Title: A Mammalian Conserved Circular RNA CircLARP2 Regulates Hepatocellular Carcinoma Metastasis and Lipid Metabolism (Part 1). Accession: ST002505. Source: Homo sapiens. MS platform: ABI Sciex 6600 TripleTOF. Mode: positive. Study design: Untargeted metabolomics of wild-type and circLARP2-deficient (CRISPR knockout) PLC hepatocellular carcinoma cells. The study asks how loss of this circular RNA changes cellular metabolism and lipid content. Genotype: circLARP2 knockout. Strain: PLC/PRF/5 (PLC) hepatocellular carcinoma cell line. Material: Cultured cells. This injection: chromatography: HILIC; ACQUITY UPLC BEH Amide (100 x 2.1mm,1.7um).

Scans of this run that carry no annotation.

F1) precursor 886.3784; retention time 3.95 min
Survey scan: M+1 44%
86.093 ... 1, 112.895 ... 1, 518.722 ... 1, 703.289 ... 1, 703.308 ... 2, 824.703 ... 1, 827.236 ... 1, 827.264 ... 2, 827.316 ... 4, 883.587 ... 2,
883.612 ... 1, 886.388 ... 100

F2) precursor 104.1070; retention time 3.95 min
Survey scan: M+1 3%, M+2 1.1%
44.051 ... 80, 45.036 ... 40, 45.056 ... 20, 58.072 ... 80, 59.072 ... 20, 60.083 ... 100

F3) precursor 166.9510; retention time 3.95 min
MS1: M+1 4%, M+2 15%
122.054 ... 100

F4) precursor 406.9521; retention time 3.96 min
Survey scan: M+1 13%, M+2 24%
112.882 ... 5, 150.978 ... 16, 160.880 ... 11, 166.954 ... 100, 184.063 ... 5, 204.918 ... 11, 278.953 ... 5

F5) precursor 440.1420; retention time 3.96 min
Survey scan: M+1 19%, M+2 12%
440.137 ... 100, 440.175 ... 50

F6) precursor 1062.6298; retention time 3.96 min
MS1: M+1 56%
166.952 ... 2, 678.883 ... 2, 1062.626 ... 100

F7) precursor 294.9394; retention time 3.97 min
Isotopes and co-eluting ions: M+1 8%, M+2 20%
166.952 ... 100

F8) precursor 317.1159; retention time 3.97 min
40.963 ... 20, 94.928 ... 20, 112.899 ... 100, 114.888 ... 60, 136.939 ... 20

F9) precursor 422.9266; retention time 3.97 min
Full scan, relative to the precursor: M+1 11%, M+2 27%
166.954 ... 100

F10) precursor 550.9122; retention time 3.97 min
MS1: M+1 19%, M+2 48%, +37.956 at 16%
166.952 ... 100, 294.935 ... 9, 422.909 ... 5

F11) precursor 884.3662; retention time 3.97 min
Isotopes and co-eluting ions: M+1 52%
166.948 ... 7, 370.861 ... 4, 614.553 ... 4, 756.510 ... 4, 825.236 ... 4, 825.276 ... 7, 825.300 ... 7, 825.329 ... 4, 881.595 ... 4, 884.372 ... 100

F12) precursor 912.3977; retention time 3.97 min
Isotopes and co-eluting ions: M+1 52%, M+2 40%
582.722 ... 2, 656.639 ... 2, 729.351 ... 3, 853.312 ... 6, 853.349 ... 5, 884.326 ... 2, 884.393 ... 3, 909.509 ... 2, 909.560 ... 3, 909.678 ... 2,
912.393 ... 100

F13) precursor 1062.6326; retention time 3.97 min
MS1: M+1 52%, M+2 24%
422.915 ... 1, 806.851 ... 1, 806.967 ... 1, 853.312 ... 1, 912.389 ... 3, 912.423 ... 2, 912.457 ... 2, 1059.317 ... 1, 1059.390 ... 1, 1062.622 ... 100

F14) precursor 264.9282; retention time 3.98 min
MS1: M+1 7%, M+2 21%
114.886 ... 14, 114.895 ... 29, 114.909 ... 14, 122.071 ... 43, 122.078 ... 57, 136.939 ... 14, 144.044 ... 14, 166.954 ... 100

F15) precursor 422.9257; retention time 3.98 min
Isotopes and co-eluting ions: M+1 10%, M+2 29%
166.952 ... 100

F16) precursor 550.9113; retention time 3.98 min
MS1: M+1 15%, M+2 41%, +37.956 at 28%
112.896 ... 4, 166.952 ... 100, 204.908 ... 4, 294.940 ... 10

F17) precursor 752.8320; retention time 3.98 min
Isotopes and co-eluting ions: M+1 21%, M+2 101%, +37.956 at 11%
166.952 ... 59, 176.871 ... 29, 294.928 ... 29, 294.947 ... 44, 314.799 ... 15, 368.880 ... 100, 368.905 ... 15, 422.918 ... 29, 422.935 ... 15, 496.835 ... 29,
496.854 ... 29, 496.879 ... 44, 592.888 ... 15

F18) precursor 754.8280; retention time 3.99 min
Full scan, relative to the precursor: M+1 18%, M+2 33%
112.892 ... 20, 166.955 ... 40, 168.946 ... 20, 240.886 ... 20, 242.888 ... 20, 294.918 ... 20, 294.928 ... 40, 368.843 ... 20, 368.859 ... 40, 368.875 ... 40,
370.840 ... 20, 370.880 ... 100, 422.921 ... 60, 422.950 ... 40, 496.873 ... 20, 498.848 ... 40

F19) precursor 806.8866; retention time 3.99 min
112.898 ... 11, 166.937 ... 11, 166.948 ... 32, 294.938 ... 53, 294.952 ... 11, 338.863 ... 11, 354.768 ... 11, 422.898 ... 53, 422.935 ... 100, 490.802 ... 11,
550.890 ... 32, 550.916 ... 21, 678.883 ... 11

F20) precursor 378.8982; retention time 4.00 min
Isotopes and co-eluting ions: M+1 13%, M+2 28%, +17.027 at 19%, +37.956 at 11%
40.962 ... 7, 84.909 ... 7, 132.887 ... 7, 152.929 ... 7, 160.877 ... 7, 162.874 ... 14, 166.952 ... 100, 168.948 ... 7, 168.957 ... 7, 176.878 ... 14,
182.881 ... 7, 182.961 ... 14, 188.926 ... 7, 204.907 ... 7, 206.891 ... 7

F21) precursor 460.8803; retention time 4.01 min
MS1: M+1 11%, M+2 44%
136.941 ... 59, 166.950 ... 100, 234.924 ... 10

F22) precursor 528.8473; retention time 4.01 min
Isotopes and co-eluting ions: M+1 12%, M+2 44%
136.939 ... 100, 234.919 ... 59

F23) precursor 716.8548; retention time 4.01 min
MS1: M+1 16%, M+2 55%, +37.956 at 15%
136.936 ... 11, 166.948 ... 79, 176.878 ... 21, 204.904 ... 5, 234.902 ... 16, 234.915 ... 31, 264.939 ... 72, 294.841 ... 5, 294.933 ... 56, 294.952 ... 21,
308.854 ... 5, 316.812 ... 5, 332.899 ... 11, 338.858 ... 11, 348.772 ... 5, 348.877 ... 5, 362.905 ... 68, 372.840 ... 5, 378.808 ... 5, 392.899 ... 100,
422.924 ... 16, 460.871 ... 11

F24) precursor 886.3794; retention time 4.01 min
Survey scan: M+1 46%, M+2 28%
166.946 ... 1, 166.961 ... 2, 176.872 ... 1, 200.909 ... 1, 234.906 ... 1, 332.891 ... 1, 338.858 ... 1, 362.932 ... 1, 394.915 ... 1, 540.772 ... 1,
562.651 ... 2, 590.899 ... 1, 703.282 ... 1, 703.308 ... 1, 728.771 ... 1, 827.256 ... 2, 827.296 ... 5, 827.357 ... 1, 883.608 ... 1, 883.641 ... 1,
886.384 ... 100

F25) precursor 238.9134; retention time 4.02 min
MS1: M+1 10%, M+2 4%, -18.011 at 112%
40.962 ... 100, 107.055 ... 11, 117.037 ... 11, 179.086 ... 11, 193.085 ... 11

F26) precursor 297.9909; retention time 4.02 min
136.061 ... 100

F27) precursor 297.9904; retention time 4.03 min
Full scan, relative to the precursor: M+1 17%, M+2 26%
136.061 ... 100

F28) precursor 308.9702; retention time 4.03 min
112.895 ... 100, 136.934 ... 4

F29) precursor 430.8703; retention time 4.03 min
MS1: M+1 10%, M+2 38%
136.939 ... 100, 234.915 ... 6

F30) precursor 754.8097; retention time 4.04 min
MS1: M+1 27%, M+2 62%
166.952 ... 14, 234.913 ... 33, 264.923 ... 22, 332.899 ... 100, 362.913 ... 84, 430.879 ... 29, 460.859 ... 14, 460.886 ... 52, 528.829 ... 14, 528.849 ... 7,
528.875 ... 14, 558.841 ... 14, 558.867 ... 27

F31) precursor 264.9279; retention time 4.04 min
112.898 ... 14, 116.885 ... 14, 122.067 ... 41, 136.936 ... 14, 166.947 ... 100, 166.966 ... 27

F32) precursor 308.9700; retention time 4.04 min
112.895 ... 100, 136.938 ... 5

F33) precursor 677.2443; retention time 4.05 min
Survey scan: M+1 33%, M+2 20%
112.894 ... 1, 136.938 ... 1, 138.936 ... 1, 166.956 ... 1, 234.900 ... 1, 234.922 ... 3, 235.913 ... 1, 264.914 ... 1, 284.797 ... 3, 284.811 ... 1,
284.823 ... 1, 308.852 ... 3, 318.932 ... 9, 320.927 ... 1, 320.942 ... 1, 332.889 ... 3, 333.879 ... 1, 334.920 ... 1, 420.857 ... 3, 497.155 ... 7,
497.184 ... 14, 677.251 ... 100

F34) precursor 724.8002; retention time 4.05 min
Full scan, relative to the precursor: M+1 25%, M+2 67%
136.936 ... 6, 234.915 ... 42, 332.901 ... 100, 430.868 ... 24, 528.826 ... 5, 528.859 ... 8

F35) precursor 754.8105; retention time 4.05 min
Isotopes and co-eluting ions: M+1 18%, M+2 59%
136.938 ... 13, 166.956 ... 10, 234.922 ... 31, 264.923 ... 22, 332.899 ... 96, 362.908 ... 100, 430.859 ... 16, 430.894 ... 10, 460.874 ... 30, 528.826 ... 8,
528.868 ... 10, 558.861 ... 20

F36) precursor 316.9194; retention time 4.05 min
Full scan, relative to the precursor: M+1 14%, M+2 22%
98.990 ... 14, 114.894 ... 28, 136.941 ... 100

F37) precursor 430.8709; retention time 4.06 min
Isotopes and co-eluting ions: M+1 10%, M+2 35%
136.941 ... 100, 234.917 ... 6

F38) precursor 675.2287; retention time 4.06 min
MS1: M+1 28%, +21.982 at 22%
136.932 ... 1, 176.874 ... 1, 184.891 ... 3, 234.902 ... 1, 234.926 ... 1, 236.920 ... 1, 318.934 ... 13, 318.962 ... 4, 332.894 ... 1, 334.889 ... 1,
378.909 ... 1, 380.909 ... 1, 495.180 ... 15, 673.125 ... 3, 675.234 ... 100

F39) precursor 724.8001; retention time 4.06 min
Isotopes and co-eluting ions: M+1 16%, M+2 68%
136.942 ... 4, 234.915 ... 32, 332.899 ... 100, 430.870 ... 21, 528.842 ... 6

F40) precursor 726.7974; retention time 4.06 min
136.941 ... 9, 176.878 ... 14, 234.915 ... 34, 236.916 ... 22, 332.888 ... 80, 334.889 ... 100, 372.823 ... 16, 430.870 ... 10, 432.877 ... 33, 470.812 ... 4,
528.829 ... 4, 530.851 ... 8

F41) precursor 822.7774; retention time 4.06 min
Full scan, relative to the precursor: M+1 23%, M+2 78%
234.917 ... 19, 332.894 ... 100, 430.870 ... 22, 528.855 ... 46

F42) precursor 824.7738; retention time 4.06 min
136.937 ... 7, 176.882 ... 7, 234.915 ... 18, 236.916 ... 11, 332.891 ... 100, 334.891 ... 51, 372.821 ... 17, 372.842 ... 7, 402.844 ... 4, 430.873 ... 22,
432.874 ... 30, 470.788 ... 9, 500.809 ... 7, 528.852 ... 32, 528.897 ... 4, 529.864 ... 4, 530.854 ... 52, 568.774 ... 11, 568.810 ... 4, 628.810 ... 7,
628.859 ... 7, 666.767 ... 4

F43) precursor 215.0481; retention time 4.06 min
97.075 ... 23, 123.056 ... 7, 125.074 ... 100, 151.049 ... 11, 169.063 ... 41

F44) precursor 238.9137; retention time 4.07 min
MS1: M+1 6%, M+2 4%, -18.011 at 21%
40.961 ... 100

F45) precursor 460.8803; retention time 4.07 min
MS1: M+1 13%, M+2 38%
136.939 ... 57, 166.952 ... 100, 234.917 ... 8

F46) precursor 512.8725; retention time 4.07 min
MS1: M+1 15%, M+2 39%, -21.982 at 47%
114.890 ... 5, 136.939 ... 100, 166.946 ... 5, 218.952 ... 21, 234.913 ... 21, 316.915 ... 7

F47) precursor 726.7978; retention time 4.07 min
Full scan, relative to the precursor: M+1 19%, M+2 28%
136.941 ... 10, 176.876 ... 6, 234.917 ... 35, 236.907 ... 24, 332.899 ... 86, 334.894 ... 100, 372.834 ... 6, 430.865 ... 9, 432.879 ... 19, 470.812 ... 5,
530.831 ... 8

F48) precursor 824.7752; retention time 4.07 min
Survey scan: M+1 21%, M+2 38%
234.913 ... 18, 236.916 ... 6, 332.894 ... 100, 334.891 ... 54, 372.826 ... 5, 430.865 ... 19, 432.859 ... 37, 470.797 ... 9, 528.842 ... 20, 530.831 ... 39,
568.797 ... 6

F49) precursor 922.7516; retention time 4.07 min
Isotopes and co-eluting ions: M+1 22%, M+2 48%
234.909 ... 12, 236.916 ... 6, 332.883 ... 47, 334.878 ... 44, 430.885 ... 29, 432.882 ... 18, 528.858 ... 87, 529.851 ... 6, 530.838 ... 100, 530.909 ... 6,
568.767 ... 6, 626.817 ... 31, 626.866 ... 12, 628.810 ... 43, 666.742 ... 6, 666.771 ... 12, 726.800 ... 9

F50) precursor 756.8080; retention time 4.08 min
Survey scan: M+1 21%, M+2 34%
166.948 ... 14, 176.861 ... 10, 234.917 ... 40, 236.918 ... 19, 264.916 ... 28, 264.925 ... 14, 266.921 ... 14, 332.896 ... 86, 334.876 ... 35, 334.896 ... 71,
362.905 ... 56, 364.905 ... 100, 372.812 ... 10, 372.829 ... 10, 402.838 ... 10, 430.873 ... 14, 432.868 ... 19, 460.874 ... 14, 462.861 ... 14, 470.797 ... 10,
500.806 ... 10, 560.862 ... 19

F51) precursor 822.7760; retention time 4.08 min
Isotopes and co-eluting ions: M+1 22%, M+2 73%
234.913 ... 16, 332.894 ... 100, 430.873 ... 34, 528.845 ... 51

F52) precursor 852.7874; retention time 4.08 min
136.942 ... 7, 166.954 ... 5, 234.915 ... 34, 264.932 ... 12, 332.899 ... 100, 362.913 ... 57, 430.882 ... 28, 460.880 ... 27, 528.845 ... 55, 528.907 ... 5,
558.688 ... 5, 558.701 ... 5, 558.854 ... 50, 558.917 ... 5, 626.789 ... 5, 626.824 ... 5, 656.826 ... 7, 656.851 ... 9

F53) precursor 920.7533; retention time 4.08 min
234.915 ... 8, 332.896 ... 52, 430.867 ... 26, 528.849 ... 100, 626.821 ... 49

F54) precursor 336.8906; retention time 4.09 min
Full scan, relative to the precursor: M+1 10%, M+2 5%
40.962 ... 44, 94.934 ... 13, 96.927 ... 12, 136.947 ... 18, 138.938 ... 100, 140.944 ... 30, 176.880 ... 5, 178.882 ... 7

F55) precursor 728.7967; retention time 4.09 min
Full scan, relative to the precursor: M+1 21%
136.937 ... 7, 138.933 ... 5, 176.869 ... 10, 178.874 ... 5, 234.919 ... 38, 236.918 ... 45, 238.921 ... 7, 332.901 ... 45, 334.886 ... 100, 336.895 ... 50,
372.837 ... 12, 374.815 ... 23, 374.847 ... 10, 430.876 ... 7, 432.877 ... 17, 434.876 ... 14, 434.887 ... 10, 472.793 ... 7, 530.818 ... 10, 530.841 ... 10,
530.877 ... 7, 532.828 ... 12

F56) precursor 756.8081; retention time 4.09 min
166.945 ... 13, 234.919 ... 35, 236.909 ... 26, 264.925 ... 19, 266.919 ... 13, 332.888 ... 86, 334.889 ... 95, 362.897 ... 80, 363.921 ... 13, 364.905 ... 100,
372.818 ... 13, 372.845 ... 13, 430.850 ... 19, 430.879 ... 13, 432.859 ... 48, 460.855 ... 13, 460.889 ... 32, 462.870 ... 35, 462.891 ... 19, 530.841 ... 19,
558.854 ... 13, 560.855 ... 26

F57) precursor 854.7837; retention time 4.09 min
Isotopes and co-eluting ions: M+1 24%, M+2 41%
234.921 ... 22, 236.907 ... 11, 266.925 ... 11, 332.894 ... 65, 334.871 ... 39, 334.896 ... 52, 362.913 ... 100, 364.892 ... 39, 430.865 ... 17, 430.900 ... 11,
432.874 ... 22, 460.883 ... 22, 462.885 ... 35, 470.797 ... 17, 528.836 ... 33, 528.858 ... 22, 530.844 ... 38, 558.850 ... 35, 560.869 ... 43, 598.809 ... 11,
628.828 ... 11, 658.823 ... 11

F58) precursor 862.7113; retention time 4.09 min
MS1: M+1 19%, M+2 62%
176.867 ... 9, 176.886 ... 9, 234.926 ... 9, 274.844 ... 4, 332.891 ... 9, 332.899 ... 4, 334.871 ... 4, 372.791 ... 9, 372.826 ... 98, 470.803 ... 100,
470.834 ... 65, 506.776 ... 9, 538.790 ... 4, 566.999 ... 4, 568.780 ... 90, 602.770 ... 4, 604.783 ... 9, 606.820 ... 4, 666.753 ... 47, 666.807 ... 22,
666.818 ... 4, 764.761 ... 9

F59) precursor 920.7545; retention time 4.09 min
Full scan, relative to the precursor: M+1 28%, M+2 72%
234.917 ... 8, 332.888 ... 43, 430.873 ... 19, 528.849 ... 100, 626.824 ... 53

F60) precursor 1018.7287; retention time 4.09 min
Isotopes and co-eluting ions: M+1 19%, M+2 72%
234.915 ... 5, 332.896 ... 28, 430.873 ... 17, 528.845 ... 100, 626.824 ... 95, 724.782 ... 14, 724.827 ... 9, 822.759 ... 5

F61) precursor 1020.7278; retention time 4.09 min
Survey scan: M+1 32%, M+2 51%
234.919 ... 4, 332.896 ... 24, 334.876 ... 6, 334.886 ... 15, 430.859 ... 12, 432.847 ... 4, 432.877 ... 15, 528.852 ... 60, 529.844 ... 4, 529.864 ... 4,
530.848 ... 63, 626.828 ... 48, 627.817 ... 4, 628.828 ... 100, 724.808 ... 6, 726.743 ... 4, 726.766 ... 10, 764.742 ... 4, 794.735 ... 4, 824.723 ... 4,
824.748 ... 6, 824.816 ... 4

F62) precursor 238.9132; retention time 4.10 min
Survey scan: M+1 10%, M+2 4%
40.963 ... 100, 138.946 ... 7

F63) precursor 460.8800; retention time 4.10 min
136.941 ... 67, 166.950 ... 100, 234.917 ... 10, 264.937 ... 6
